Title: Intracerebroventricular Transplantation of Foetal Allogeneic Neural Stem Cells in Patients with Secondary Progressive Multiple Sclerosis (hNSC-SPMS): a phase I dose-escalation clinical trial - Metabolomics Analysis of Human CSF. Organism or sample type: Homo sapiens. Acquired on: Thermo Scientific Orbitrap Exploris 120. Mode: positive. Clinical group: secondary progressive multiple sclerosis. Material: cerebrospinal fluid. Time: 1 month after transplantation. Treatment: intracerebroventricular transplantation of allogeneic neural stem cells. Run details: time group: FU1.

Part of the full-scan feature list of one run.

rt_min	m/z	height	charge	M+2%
4.50	93.5039	5.9e4	-	-
4.50	87.5055	5.6e4	-	-
4.51	98.0159	9.0e4	-	-
4.51	90.5071	4.1e5	-	-
4.52	119.0294	1.1e5	-	-
4.52	110.5417	6.1e4	-	-
4.53	181.9959	5.7e4	-	-
4.53	160.9719	5.6e4	-	-
4.53	523.0977	5.2e4	-	-
4.54	113.0294	6.3e4	-	-
4.55	704.2120	5.4e4	-	-
4.56	98.0161	1.0e5	-	-
4.56	101.0102	6.7e4	-	-
4.56	224.1281	5.1e4	-	-
4.57	119.0295	1.3e5	-	-
4.57	211.1329	5.1e4	-	-
4.59	98.0158	1.1e5	-	-
4.59	87.5057	5.9e4	-	-
4.60	68.9935	5.5e5	-	-
4.60	522.1365	5.9e4	-	-
4.60	296.5380	5.0e4	-	-
4.63	112.5197	7.0e4	-	-
4.64	98.0160	7.2e4	-	-
4.64	105.0164	5.7e4	-	-
4.65	98.0161	7.2e4	-	-
4.66	73.0648	5.1e4	-	-
4.66	90.5071	3.7e5	-	-
4.66	119.0295	1.3e5	-	-
4.67	68.9935	5.3e5	-	-
4.67	125.5356	5.7e4	-	-
4.67	113.0295	6.8e4	-	-
4.69	98.0162	1.2e5	-	-
4.69	87.5054	5.6e4	-	-
4.70	90.5071	3.4e5	-	-
4.71	68.9935	4.6e5	-	-
4.71	112.5194	6.2e4	-	-
4.72	373.1046	8.3e4	-	-
4.72	101.0599	5.9e4	-	-
4.74	98.0161	8.1e4	-	-
4.74	87.5055	5.7e4	-	-
